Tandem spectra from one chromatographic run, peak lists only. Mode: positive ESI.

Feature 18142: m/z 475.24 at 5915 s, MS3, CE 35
Strong at m/z 390.240.
Medium at m/z 392.274; 362.272; 166.071.
Weak at m/z 277.109; 457.554; 225.300.

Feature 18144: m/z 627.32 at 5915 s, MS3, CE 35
Strong at m/z 301.144; 495.045; 459.297; 583.349; 187.999; 309.080; 257.045; 523.467.
Medium at m/z 171.035; 321.463; 398.958.

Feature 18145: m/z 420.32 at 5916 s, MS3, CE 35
Strong at m/z 266.349.

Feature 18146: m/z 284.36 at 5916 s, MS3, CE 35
Strong at m/z 266.310.
Weak at m/z 98.065; 112.030; 198.821; 240.414; 110.948.

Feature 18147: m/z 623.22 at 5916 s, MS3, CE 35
Strong at m/z 538.326.
Medium at m/z 453.156.
Weak at m/z 510.331.

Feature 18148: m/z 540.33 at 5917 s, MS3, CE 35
Strong at m/z 455.172; 512.310; 427.316.
Medium at m/z 366.292; 365.310; 454.065; 522.268; 390.373; 426.471; 437.365; 399.355; 192.940; 364.378; 392.240.
Weak at m/z 338.074; 496.275; 511.698; 494.292; 280.113; 413.560; 230.289; 307.057; 305.209; 380.283; 418.424; 323.022; 279.220; 289.002; 225.237; 428.336; 257.091; 294.247; 498.365; 438.347; 313.905; 268.340.

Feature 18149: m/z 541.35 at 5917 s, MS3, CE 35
Strong at m/z 513.272; 456.345; 455.328.
Medium at m/z 366.267; 427.648; 497.403; 187.008; 428.511; 305.463; 338.397; 429.652; 339.125; 457.213; 392.327; 393.341; 426.360.
Weak at m/z 511.355; 438.252; 398.142; 248.077; 337.264; 355.012; 243.134; 523.452; 367.070; 306.440; 364.556; 265.019; 454.254; 418.499; 335.263; 278.143; 279.393; 408.220; 430.290; 324.520.

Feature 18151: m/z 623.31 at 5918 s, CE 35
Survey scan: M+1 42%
Strong at m/z 538.228.
Medium at m/z 475.347.
Weak at m/z 453.248; 390.191; 251.230; 510.327; 312.193; 364.308; 425.301; 362.165.

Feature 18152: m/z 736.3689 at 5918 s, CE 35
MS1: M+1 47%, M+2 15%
Strong at m/z 623.187.
Weak at m/z 538.169.

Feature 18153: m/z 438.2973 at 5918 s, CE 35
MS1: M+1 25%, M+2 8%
Strong at m/z 420.342; 284.388.
Weak at m/z 266.300; 395.063.

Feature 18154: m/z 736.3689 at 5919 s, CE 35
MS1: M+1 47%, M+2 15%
Strong at m/z 624.309.
Medium at m/z 623.313.
Weak at m/z 539.323; 538.206.

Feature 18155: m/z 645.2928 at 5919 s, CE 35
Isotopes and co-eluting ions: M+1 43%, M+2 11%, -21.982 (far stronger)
Strong at m/z 334.188; 335.233.
Medium at m/z 628.300.
Weak at m/z 629.363; 398.227; 560.250; 399.227; 301.145.

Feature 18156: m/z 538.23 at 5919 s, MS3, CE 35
Strong at m/z 453.278; 510.269; 425.270.
Medium at m/z 364.224; 397.196.
Weak at m/z 187.070; 435.174; 336.213; 452.665; 520.378; 362.282; 407.281; 377.254; 416.146; 303.111; 255.210; 409.233; 390.378; 388.232; 402.388; 192.163; 427.302; 280.879; 371.192; 369.198; 496.215; 423.134.

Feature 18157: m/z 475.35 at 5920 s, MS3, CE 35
Strong at m/z 390.249.
Medium at m/z 392.312; 251.172.
Weak at m/z 166.027; 225.110; 362.255; 283.033.

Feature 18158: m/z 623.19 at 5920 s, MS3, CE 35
Strong at m/z 538.225.
Medium at m/z 453.130.
Weak at m/z 510.381.

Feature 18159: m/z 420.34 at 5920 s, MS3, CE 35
Strong at m/z 266.291.

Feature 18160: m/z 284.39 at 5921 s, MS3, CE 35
Strong at m/z 266.369.
Medium at m/z 240.290.
Weak at m/z 70.707; 111.898; 224.241; 184.363; 97.222; 126.256.

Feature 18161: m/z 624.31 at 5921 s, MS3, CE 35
Strong at m/z 539.267.
Medium at m/z 538.243.
Weak at m/z 454.225; 453.134; 511.369; 438.434.

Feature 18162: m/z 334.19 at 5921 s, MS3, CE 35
Strong at m/z 116.688.

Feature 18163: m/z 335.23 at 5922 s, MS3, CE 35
Strong at m/z 284.967; 268.814.

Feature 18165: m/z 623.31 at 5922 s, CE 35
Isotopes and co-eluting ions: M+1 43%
Strong at m/z 538.228.
Weak at m/z 453.183; 390.256; 475.266; 510.349; 312.233; 425.287; 251.241.

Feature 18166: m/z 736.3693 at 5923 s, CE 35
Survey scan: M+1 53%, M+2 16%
Strong at m/z 624.244.
Medium at m/z 623.150.
Weak at m/z 539.403.

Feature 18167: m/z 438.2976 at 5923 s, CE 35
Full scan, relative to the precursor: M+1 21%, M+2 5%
Strong at m/z 420.311.
Medium at m/z 284.337.
Weak at m/z 395.114; 364.253.

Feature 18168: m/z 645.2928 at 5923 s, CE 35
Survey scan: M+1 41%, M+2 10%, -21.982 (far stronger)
Strong at m/z 334.234; 335.157.
Weak at m/z 628.446; 627.833; 629.390; 323.270; 399.347.

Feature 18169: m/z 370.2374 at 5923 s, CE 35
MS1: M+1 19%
Strong at m/z 267.251; 248.307; 134.911; 285.094; 175.046.
Medium at m/z 340.280; 352.402; 189.008; 225.130; 274.184; 196.115; 342.124; 144.935; 161.066; 237.218.
Weak at m/z 111.914; 351.323; 288.210; 241.170; 182.116; 203.032; 238.994; 168.152; 213.154; 255.133; 163.036; 253.242; 222.269; 186.995; 154.030; 339.247; 257.319; 229.103; 163.961; 201.117; 304.246.

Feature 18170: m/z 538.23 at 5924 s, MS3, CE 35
Strong at m/z 453.137; 510.269; 425.255.
Weak at m/z 435.188; 336.341; 187.061; 364.349; 397.256; 362.298; 331.198; 388.435; 407.187; 520.201; 363.673; 303.140; 402.363; 390.203; 192.048.

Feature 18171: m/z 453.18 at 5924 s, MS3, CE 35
Strong at m/z 425.318; 186.985; 435.335.
Medium at m/z 407.326; 277.269; 279.206; 281.239.
Weak at m/z 405.064; 305.101; 293.121; 160.960; 199.210; 211.237; 267.258; 229.402; 253.253; 397.237; 331.131; 383.386; 135.245; 249.224; 314.327; 289.175; 255.179; 173.136; 239.114; 158.583; 418.161; 303.263; 345.212; 423.252; 223.062; 237.055; 409.315; 379.413; 201.137.

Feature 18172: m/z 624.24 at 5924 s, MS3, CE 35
Strong at m/z 539.307; 538.154.
Weak at m/z 453.279; 454.171; 511.299.

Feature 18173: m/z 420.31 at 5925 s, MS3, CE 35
Strong at m/z 266.294.

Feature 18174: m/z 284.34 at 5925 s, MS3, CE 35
Strong at m/z 266.420.
Weak at m/z 82.968; 97.993; 112.006; 240.460; 170.169.

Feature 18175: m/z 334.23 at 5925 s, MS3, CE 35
Strong at m/z 241.244.

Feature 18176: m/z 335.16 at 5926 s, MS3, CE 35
Strong at m/z 225.303; 266.887.

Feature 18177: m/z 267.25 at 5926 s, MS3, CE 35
Strong at m/z 239.079; 212.110; 237.278; 225.069; 194.995; 189.278; 213.250; 173.213.
Medium at m/z 177.987; 210.613; 226.197; 211.278; 252.112.
Weak at m/z 235.169; 209.045; 197.180.

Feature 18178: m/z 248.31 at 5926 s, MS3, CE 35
Strong at m/z 168.052; 86.079; 179.601; 135.010; 182.276; 163.153.
Medium at m/z 112.064; 154.325; 84.257; 149.761.

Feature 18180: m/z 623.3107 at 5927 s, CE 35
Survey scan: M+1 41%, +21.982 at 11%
Strong at m/z 538.255; 539.267.
Weak at m/z 453.135; 390.258; 475.315; 454.199; 251.139; 510.274; 425.259.

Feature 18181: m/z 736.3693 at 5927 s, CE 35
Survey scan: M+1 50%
Strong at m/z 624.308.
Medium at m/z 623.322.
Weak at m/z 539.206; 538.215; 719.484.

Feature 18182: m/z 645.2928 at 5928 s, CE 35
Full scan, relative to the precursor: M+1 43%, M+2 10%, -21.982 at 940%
Strong at m/z 334.155; 335.175.
Weak at m/z 561.177; 628.076; 398.318; 375.215; 471.373.

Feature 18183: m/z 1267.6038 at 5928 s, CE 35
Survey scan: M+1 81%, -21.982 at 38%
Strong at m/z 645.367.
Weak at m/z 940.398; 939.720; 643.431; 688.095; 463.513; 644.242; 1232.254; 1083.492.

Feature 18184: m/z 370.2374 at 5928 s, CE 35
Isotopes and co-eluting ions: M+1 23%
Strong at m/z 248.248; 267.218; 134.952; 285.205; 274.172; 352.345.
Medium at m/z 160.940; 174.975; 196.124; 237.171; 340.261; 189.041; 328.212; 353.402; 338.303; 342.335; 158.919.
Weak at m/z 112.012; 145.102; 306.379; 339.102; 351.435; 253.074; 255.074; 224.740; 130.922; 243.274; 184.979; 212.988; 211.265; 227.215; 177.106; 148.982; 119.056; 268.755; 215.232.

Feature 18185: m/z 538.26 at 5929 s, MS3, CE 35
Strong at m/z 453.147; 510.273; 425.175.
Medium at m/z 336.282; 187.105; 435.270.
Weak at m/z 397.355; 364.322; 416.334; 520.232; 362.361; 371.251; 305.189; 237.200; 201.104; 407.397; 390.213; 388.444; 377.245.

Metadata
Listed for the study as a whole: food metagenome, blank sample
Instrument: LTQ-FT (Thermo Fisher Scientific)
This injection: organism: food metagenome; food: Pork sausage Vienna
Study: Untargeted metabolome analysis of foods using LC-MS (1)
